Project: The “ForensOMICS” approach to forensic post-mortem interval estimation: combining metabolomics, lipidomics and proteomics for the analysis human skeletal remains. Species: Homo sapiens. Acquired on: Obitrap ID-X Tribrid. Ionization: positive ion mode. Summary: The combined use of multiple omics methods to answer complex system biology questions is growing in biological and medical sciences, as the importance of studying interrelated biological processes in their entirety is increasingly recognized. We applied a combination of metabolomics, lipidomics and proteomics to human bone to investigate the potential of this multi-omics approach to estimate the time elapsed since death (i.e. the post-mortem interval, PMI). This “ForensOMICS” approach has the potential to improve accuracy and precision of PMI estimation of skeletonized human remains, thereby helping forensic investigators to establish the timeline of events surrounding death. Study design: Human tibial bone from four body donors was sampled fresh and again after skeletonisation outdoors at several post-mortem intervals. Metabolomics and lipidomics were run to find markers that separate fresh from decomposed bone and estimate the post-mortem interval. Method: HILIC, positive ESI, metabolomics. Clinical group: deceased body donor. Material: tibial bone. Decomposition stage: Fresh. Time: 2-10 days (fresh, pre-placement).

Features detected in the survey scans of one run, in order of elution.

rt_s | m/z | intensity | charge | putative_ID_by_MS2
201 | 156.1125 | 7.4e5 | 1 | C7H14N3O+
204 | 231.0831 | 8.9e5 | 1 |
204 | 228.1334 | 6.4e5 | 1 |
204 | 115.0861 | 4.2e5 | - | C5H11N2O+
204 | 250.1154 | 3.9e5 | 1 |
208 | 210.0842 | 5.0e5 | - |
208 | 118.1221 | 4.4e5 | 1 |
209 | 139.0496 | 2.6e6 | 1 | Urocanic acid, C6H6N2O2 [M+H]+
210 | 476.3053 | 5.0e5 | 1 |
210 | 520.3311 | 4.0e5 | - |
210 | 116.1177 | 5.3e5 | - | C5H14N3+
210 | 111.0912 | 4.8e5 | 1 |
211 | 432.2793 | 6.7e5 | 1 |
214 | 388.2537 | 6.7e5 | 1 |
214 | 344.2272 | 5.3e5 | 1 |
214 | 256.1283 | 4.9e5 | 1 | C11H18N3O4+
215 | 171.0758 | 7.5e5 | 1 | C7H11N2O3+
215 | 217.1903 | 6.6e5 | 1 |
215 | 174.1231 | 6.6e5 | 1 | C7H16N3O2+
216 | 246.1691 | 5.0e5 | 1 |
220 | 399.1398 | 4.1e5 | - |
221 | 215.1746 | 4.1e5 | 1 | C11H23N2O2+
221 | 122.0708 | 4.0e5 | - | C6H8N3+
221 | 293.2424 | 8.7e5 | - | Edetol, C14H32N2O4 [M+H]+
224 | 174.1230 | 4.3e6 | 1 | C7H16N3O2+
228 | 659.4791 | 1.1e6 | 2 |
228 | 681.4918 | 1.1e6 | 2 |
228 | 637.4660 | 1.0e6 | - |
228 | 703.5050 | 9.7e5 | 1 |
228 | 615.4529 | 9.1e5 | 2 |
228 | 571.4268 | 8.4e5 | - |
228 | 725.5183 | 8.2e5 | 2 |
228 | 747.5311 | 7.4e5 | - |
228 | 645.4634 | 6.4e5 | 2 |
228 | 769.5440 | 6.3e5 | 2 |
228 | 601.4374 | 5.9e5 | - |
228 | 527.4008 | 5.7e5 | - |
228 | 711.5024 | 5.0e5 | 2 |
228 | 667.9783 | 4.1e5 | - |
228 | 689.9911 | 4.1e5 | - |
228 | 733.5156 | 4.1e5 | 2 |
229 | 293.2424 | 1.2e7 | 1 | Edetol, C14H32N2O4 [M+H]+
229 | 184.1073 | 6.5e5 | 1 | C8H14N3O2+
232 | 142.0969 | 6.1e5 | 1 |
233 | 113.1068 | 7.1e5 | 1 | C6H13N2+
235 | 222.0841 | 1.1e6 | 1 |
235 | 421.1685 | 9.0e5 | 1 |
235 | 399.1866 | 6.0e5 | 1 |
235 | 392.1899 | 5.7e5 | 1 |
235 | 172.1074 | 5.3e5 | - |
236 | 496.3383 | 1.1e6 | 1 | C24H51NO7P+
236 | 116.0701 | 4.1e5 | - |
238 | 159.0758 | 7.9e6 | 1 |
238 | 113.0705 | 1.6e6 | 1 |
238 | 327.1651 | 6.6e5 | - |
238 | 141.0653 | 5.2e5 | - | C6H9N2O2+
238 | 366.1743 | 5.1e5 | 1 |
238 | 181.0577 | 5.5e5 | - |
239 | 524.3692 | 1.5e6 | 1 | LPC 18:0, C26H54NO7P [M+H]+
242 | 103.1054 | 5.1e5 | - |
242 | 130.0857 | 6.7e6 | 1 | C6H12NO2+
243 | 160.1073 | 1.2e7 | - | C6H14N3O2+
243 | 102.1021 | 1.0e7 | 1 | C4H12N3+
243 | 101.0592 | 4.0e5 | - |
245 | 293.2424 | 2.1e6 | 1 | Edetol, C14H32N2O4 [M+H]+
246 | 160.1074 | 7.6e7 | 1 | C6H14N3O2+
246 | 101.0593 | 1.0e6 | 1 |
246 | 161.1044 | 8.3e5 | - |
246 | 153.0629 | 4.2e5 | - | C5H10N2NaO2+
246 | 114.0545 | 5.8e5 | 1 | C5H8NO2+
248 | 232.1534 | 2.2e6 | 1 | CAR 4:0, C11H21NO4 [M+H]+
248 | 522.3536 | 1.1e6 | 1 | LPC 18:1, C26H52NO7P [M+H]+
249 | 270.1438 | 8.4e5 | 1 | C12H20N3O4+
250 | 292.1263 | 4.9e5 | 1 | C12H19N3NaO4+
251 | 140.0812 | 3.7e6 | 1 |
251 | 201.1226 | 7.0e5 | 1 | C9H17N2O3+
251 | 133.0312 | 4.4e5 | - | C5H9O2S+
251 | 113.1068 | 4.4e5 | - |
251 | 792.0587 | 4.1e5 | 2 |
254 | 128.0813 | 4.9e5 | - | C5H10N3O+
255 | 196.0685 | 1.4e6 | 1 | C6H11N3NaO3+
255 | 124.0864 | 7.6e5 | 1 | C6H10N3+
260 | 496.3382 | 5.5e6 | 1 | LPC 16:0, C24H50NO7P [M+H]+
263 | 459.0842 | 2.3e6 | 1 |
263 | 523.0454 | 9.5e5 | 1 |
263 | 279.0689 | 6.0e5 | 1 |
263 | 343.0310 | 5.7e5 | 1 |
267 | 296.0427 | 2.8e6 | 1 |
267 | 238.0425 | 1.1e6 | 1 |
267 | 418.0579 | 1.1e6 | 1 |
267 | 222.0841 | 1.1e6 | 1 |
267 | 237.0347 | 5.0e5 | - |
267 | 267.0036 | 4.4e5 | - |
267 | 200.1023 | 4.3e5 | 1 | C8H14N3O3+
268 | 126.0545 | 4.3e5 | - | C6H8NO2+
270 | 293.1211 | 5.8e5 | 1 |
270 | 254.1126 | 5.6e5 | 1 | C11H16N3O4+
270 | 271.1391 | 4.2e5 | 1 | C11H19N4O4+
275 | 130.1585 | 1.5e6 | - |
278 | 127.0972 | 5.5e5 | - | C5H11N4+
280 | 127.0973 | 2.4e6 | 1 | C5H11N4+
280 | 325.2323 | 4.3e5 | 1 |
281 | 238.0790 | 1.4e6 | 1 |
282 | 216.0971 | 4.1e5 | - | C8H14N3O4+
285 | 293.1211 | 8.7e5 | 1 |
285 | 254.1127 | 5.9e5 | 1 | C11H16N3O4+
288 | 112.0864 | 4.3e6 | 1 | C5H10N3+
291 | 136.0612 | 3.3e6 | 1 |
291 | 329.1808 | 1.5e6 | 1 | C14H25N4O5+
292 | 128.0813 | 7.6e6 | 1 | C5H10N3O+
294 | 158.1534 | 5.3e5 | 1 |
296 | 218.1379 | 7.1e5 | 1 |
296 | 267.1054 | 4.9e5 | 1 |
297 | 184.0631 | 8.2e5 | 1 | C5H14NO4S+
303 | 126.0545 | 4.4e5 | - | C6H8NO2+
305 | 492.2440 | 1.6e6 | 1 |
307 | 159.0272 | 2.3e6 | 1 |
308 | 137.0453 | 2.4e7 | 1 |
310 | 126.0544 | 4.3e5 | - | C6H8NO2+
310 | 114.0657 | 3.4e7 | 1 | C4H8N3O+
311 | 136.0476 | 4.3e5 | - |
312 | 114.0658 | 2.4e7 | 1 | C4H8N3O+
312 | 227.1243 | 1.4e6 | 1 | C8H15N6O2+
313 | 115.0690 | 1.2e6 | - |
316 | 235.2008 | 1.3e6 | 1 |
316 | 160.1326 | 1.1e6 | 1 | C8H18NO2+
317 | 593.4404 | 7.6e5 | - |
317 | 637.9681 | 6.1e5 | 2 |
317 | 432.2794 | 4.4e5 | - |
317 | 579.4246 | 4.0e5 | 1 |
319 | 114.0658 | 1.8e6 | - | C4H8N3O+
323 | 104.1069 | 9.9e6 | - | C5H14NO [M]+
327 | 104.1096 | 1.1e6 | - |
327 | 173.4623 | 7.8e5 | - |
327 | 126.0544 | 4.2e5 | - | C6H8NO2+
329 | 104.1067 | 8.5e7 | 1 | C5H14NO [M]+
331 | 104.1065 | 1.4e8 | 1 | C5H14NO [M]+
331 | 173.4599 | 6.0e5 | - |
339 | 126.0545 | 4.3e5 | - | C6H8NO2+
342 | 156.0762 | 5.8e5 | 1 | C6H10N3O2+
343 | 659.9813 | 7.1e5 | - |
343 | 704.0072 | 7.0e5 | 1 |
343 | 615.9549 | 6.7e5 | 2 |
343 | 637.9681 | 6.5e5 | - |
343 | 549.4143 | 6.3e5 | 1 |
343 | 623.4507 | 5.6e5 | - |
343 | 368.1924 | 4.6e5 | 1 |
343 | 711.5029 | 4.4e5 | 1 |
345 | 137.0453 | 5.2e5 | - |
347 | 659.4795 | 1.0e6 | - |
347 | 231.1444 | 5.1e5 | 1 | C9H19N4O3+
347 | 689.4898 | 4.8e5 | - |
349 | 146.0806 | 9.2e5 | - | C6H12NO3+
349 | 126.0544 | 4.3e5 | - | C6H8NO2+
350 | 104.1065 | 1.7e6 | - |
350 | 130.1585 | 1.4e6 | - |
350 | 202.1794 | 9.0e5 | 1 | 4-Hydroxy-1-(2-hydroxyethyl)-2,2,6,6-tetramethylpiperidine, C11H23NO2 [M+H]+
350 | 667.9786 | 4.4e5 | - |
354 | 313.1496 | 5.8e5 | 1 | C13H21N4O5+
356 | 335.1315 | 6.9e5 | 1 | C13H20N4NaO5+
360 | 130.0969 | 1.1e6 | - | C5H12N3O+
366 | 131.1002 | 5.5e5 | - |
367 | 126.0544 | 4.0e5 | - | C6H8NO2+
368 | 130.0969 | 1.5e7 | 1 | C5H12N3O+
368 | 112.0864 | 3.2e6 | 1 |
368 | 131.1002 | 8.2e5 | 1 |
368 | 151.0860 | 6.5e5 | 1 | C8H11N2O+
371 | 149.1278 | 6.0e5 | - | C6H17N2O2+
371 | 104.1065 | 5.1e5 | - |
371 | 256.1282 | 4.7e5 | - | C11H18N3O4+
372 | 130.0997 | 5.1e5 | - |
372 | 769.5441 | 6.9e5 | - |
372 | 476.3051 | 6.3e5 | - |
372 | 388.2535 | 6.2e5 | 1 |
372 | 667.4766 | 5.4e5 | - |
372 | 791.5572 | 5.0e5 | 2 |
372 | 520.3310 | 4.6e5 | 1 |
372 | 344.2269 | 4.2e5 | - |
372 | 813.5704 | 4.1e5 | 2 |
373 | 112.0864 | 1.4e6 | - |
377 | 204.1223 | 4.2e6 | 1 | Acetylcarnitine, C9H17NO4 [M+H]+
377 | 217.1287 | 1.8e6 | 1 |
380 | 104.1065 | 4.3e5 | - | C5H14NO+
385 | 130.1585 | 1.6e6 | - |
385 | 126.0544 | 4.2e5 | - | C6H8NO2+
387 | 432.2793 | 5.6e5 | 1 |
387 | 643.4040 | 4.6e5 | 2 |
387 | 537.6746 | 4.5e5 | - |
387 | 687.4300 | 4.3e5 | 2 |
387 | 645.9653 | 4.2e5 | - |
387 | 709.4432 | 4.1e5 | 1 |
387 | 552.3501 | 4.0e5 | 1 |
388 | 731.4563 | 4.0e5 | 2 |
392 | 493.2281 | 6.9e5 | 1 |
392 | 423.2742 | 5.6e5 | 2 |
392 | 104.1065 | 4.5e5 | - |
397 | 146.1170 | 1.1e6 | 1 | C7H16NO2+
399 | 309.2374 | 1.9e6 | - | C14H33N2O5+
399 | 134.1171 | 1.5e6 | 1 | C6H16NO2+
399 | 238.0790 | 1.5e6 | 1 |
399 | 199.0707 | 6.7e5 | 1 | C8H11N2O4+
400 | 216.0972 | 9.9e5 | 1 | C8H14N3O4+
405 | 173.1279 | 4.9e5 | 1 | C8H17N2O2+
406 | 137.0704 | 4.2e6 | 1 | C7H9N2O+
406 | 549.2651 | 1.2e6 | 1 | C25H37N6O8+
407 | 712.3279 | 5.5e5 | 1 |
409 | 493.2280 | 2.4e6 | 1 |
411 | 154.1082 | 1.6e6 | 1 | C6H12N5+
413 | 127.0722 | 4.8e5 | - |
418 | 494.8104 | 2.3e6 | 1 |
418 | 471.7944 | 1.2e6 | 1 |
418 | 453.7840 | 5.9e5 | - |
418 | 112.0500 | 5.3e5 | - | Cytosine, C4H5N3O [M+H]+
418 | 492.8152 | 5.2e5 | 1 |
420 | 112.0499 | 8.3e5 | 1 | Cytosine, C4H5N3O [M+H]+
423 | 330.1648 | 5.7e5 | 1 | C14H24N3O6+
432 | 173.1391 | 3.9e5 | 1 | C7H17N4O+
438 | 137.0704 | 2.0e6 | 1 | 1-Methylnicotinamide, C7H9N2O [M]+
438 | 118.0970 | 1.3e6 | 1 | C4H12N3O+
441 | 116.0813 | 2.3e6 | 1 | C4H10N3O+
441 | 550.2491 | 7.9e5 | 1 | C25H36N5O9+
444 | 329.1484 | 6.1e5 | 1 |
445 | 129.1017 | 5.2e5 | 1 | C6H13N2O+
449 | 159.1235 | 1.5e6 | 1 | C6H15N4O+
449 | 146.0919 | 1.2e6 | 1 | 4-guanidinobutanoic acid, C5H11N3O2 [M+H]+
451 | 215.1383 | 4.1e5 | 1 |
453 | 130.1585 | 8.6e5 | - |
457 | 164.1276 | 6.5e5 | 1 | C7H18NO3+
459 | 303.8827 | 5.2e5 | 1 |
459 | 152.0562 | 4.3e5 | 1 | guanine, C5H5N5O [M+H]+
460 | 115.0861 | 9.2e5 | 1 |
461 | 185.1278 | 7.8e5 | 1 | C9H17N2O2+
461 | 313.1496 | 1.6e6 | 1 | C13H21N4O5+
461 | 335.1315 | 5.2e5 | 1 |
461 | 358.2076 | 5.1e5 | 1 |
462 | 384.1873 | 1.3e6 | 1 |
463 | 371.2032 | 5.1e5 | 1 |
463 | 406.1690 | 5.0e5 | 1 |
464 | 550.2489 | 1.4e6 | 1 | C25H36N5O9+
465 | 210.1229 | 5.9e5 | 1 | C10H16N3O2+
466 | 297.1910 | 4.5e5 | 1 | C14H25N4O3+
477 | 150.1119 | 8.4e6 | 1 |
477 | 713.0644 | 5.9e5 | 1 |
477 | 338.0491 | 5.7e5 | - |
477 | 151.1152 | 5.5e5 | 1 |
477 | 340.0464 | 4.9e5 | - |
477 | 711.0675 | 4.6e5 | 1 |
477 | 285.0460 | 4.4e5 | - |
479 | 159.1234 | 2.9e6 | 1 | C6H15N4O+
482 | 159.1123 | 7.0e5 | 1 | C7H15N2O2+
482 | 145.0966 | 4.1e5 | - |
483 | 140.0813 | 4.5e5 | 1 | C6H10N3O+
486 | 122.9240 | 6.0e5 | - |
486 | 128.0813 | 6.0e5 | - | C5H10N3O+
487 | 132.1014 | 2.7e6 | 1 |
487 | 290.8462 | 1.4e6 | 1 |
487 | 542.7294 | 7.6e5 | 1 |
487 | 458.7688 | 4.6e5 | 1 |
487 | 166.0857 | 2.2e6 | 1 | C9H12NO2+
487 | 120.0803 | 1.1e6 | 1 | C8H10N+
487 | 206.8851 | 9.7e5 | - |
487 | 241.9971 | 8.8e5 | 1 |
487 | 122.9240 | 7.4e5 | - |
487 | 254.1602 | 4.8e5 | 1 |
488 | 145.1079 | 6.4e6 | 1 |
491 | 280.1048 | 4.6e5 | 1 |
492 | 242.1491 | 7.0e5 | 1 |
497 | 130.1586 | 4.9e5 | - |
499 | 186.1231 | 6.8e5 | 1 | C8H16N3O2+
499 | 131.1175 | 4.6e5 | 1 |
502 | 132.1014 | 1.2e6 | 1 |
502 | 106.0858 | 9.3e5 | 1 |
502 | 144.1014 | 8.1e5 | 1 |
505 | 132.1014 | 1.0e6 | - |
505 | 130.1585 | 5.4e5 | - |
506 | 118.0857 | 7.1e7 | 1 |
506 | 119.0890 | 3.8e6 | 1 |
506 | 140.0677 | 6.8e5 | 1 |
506 | 257.1463 | 5.4e5 | 1 |
506 | 441.2085 | 4.9e5 | 1 |
506 | 235.1644 | 4.2e5 | 1 |
513 | 162.1119 | 4.1e5 | - | C7H16NO3+
518 | 162.1119 | 2.3e7 | 1 | C7H16NO3+
519 | 229.1539 | 5.9e5 | 1 | C11H21N2O3+
536 | 299.1816 | 7.0e5 | 1 | C12H23N6O3+
536 | 216.1448 | 1.5e6 | 1 |
537 | 226.9507 | 1.2e7 | 1 |
537 | 158.9635 | 2.9e6 | 1 |
537 | 294.9379 | 6.1e5 | 1 |
537 | 309.1523 | 4.6e5 | 1 |
538 | 430.9127 | 4.5e6 | 1 |
538 | 566.8867 | 2.8e6 | 1 |
539 | 362.9255 | 3.3e6 | 1 |
539 | 498.8999 | 3.0e6 | 1 |
539 | 634.8740 | 2.3e6 | 1 |
539 | 702.8612 | 2.0e6 | 1 |
539 | 838.8351 | 1.9e6 | 1 |
539 | 770.8484 | 1.9e6 | 1 |
539 | 906.8224 | 1.6e6 | 1 |
539 | 974.8099 | 1.2e6 | 1 |
539 | 872.8288 | 6.0e5 | 1 |
539 | 940.8162 | 6.0e5 | 1 |
539 | 804.8418 | 5.2e5 | 1 |
539 | 350.1790 | 7.8e5 | 1 |
539 | 253.1262 | 5.7e5 | 1 |
543 | 118.0858 | 6.6e5 | 1 |
546 | 133.1330 | 5.3e5 | 1 |
548 | 202.1292 | 1.9e6 | 1 | C7H16N5O2+
549 | 116.0701 | 8.9e6 | 1 |
549 | 160.0339 | 6.2e5 | 1 |
550 | 270.1551 | 6.0e5 | 1 | C11H20N5O3+
550 | 392.1899 | 4.3e5 | 1 |
550 | 273.1660 | 4.1e5 | 1 | C10H21N6O3+
550 | 265.1261 | 9.4e5 | 1 | C10H18N4NaO3+
550 | 448.1792 | 6.2e5 | 1 |
550 | 243.1443 | 4.5e5 | 1 | C10H19N4O3+
550 | 182.0893 | 4.0e5 | - |
554 | 118.0857 | 4.4e5 | - |
559 | 187.1070 | 4.6e5 | 1 | C8H15N2O3+
559 | 118.0857 | 4.4e5 | - |
564 | 265.1261 | 5.8e5 | 1 |
566 | 118.0858 | 4.1e5 | - |
567 | 194.0893 | 4.9e5 | 1 |
567 | 126.0215 | 1.1e6 | 1 |
567 | 169.9852 | 7.0e5 | - |
574 | 226.9507 | 6.7e5 | 1 |
577 | 265.1262 | 1.0e6 | 1 |
586 | 122.0807 | 1.4e6 | 1 |
588 | 132.0762 | 3.6e6 | 1 |
589 | 307.1366 | 7.8e5 | 1 |
589 | 285.1547 | 5.0e5 | 1 | C12H21N4O4+
598 | 168.0738 | 5.9e5 | 1 |
619 | 322.1476 | 4.2e5 | 1 |
628 | 156.1490 | 2.1e6 | 1 | C8H18N3+
636 | 118.0858 | 4.0e5 | - |
644 | 285.2024 | 5.1e5 | 1 | C12H25N6O2+
647 | 112.0865 | 6.1e5 | 1 | C5H10N3+
650 | 188.1751 | 7.8e5 | 1 | N1-Acetylspermidine, C9H21N3O [M+H]+
664 | 126.0545 | 5.1e5 | - |
675 | 188.1499 | 4.4e5 | 1 |
699 | 126.0545 | 5.7e5 | - |
725 | 144.9817 | 4.2e5 | - |
752 | 126.0545 | 7.5e5 | - |
760 | 118.0858 | 4.1e5 | - |
771 | 126.0545 | 9.4e5 | - |
780 | 151.0347 | 4.5e5 | 1 |
794 | 126.0545 | 1.1e6 | - |
822 | 143.9963 | 1.0e6 | - |
822 | 167.0122 | 8.1e5 | 1 |
822 | 232.9274 | 4.9e5 | - |
823 | 125.9858 | 4.4e6 | 1 |
823 | 214.9169 | 6.9e5 | 1 |
823 | 255.9433 | 6.2e5 | 1 |
829 | 282.9041 | 4.0e5 | - |
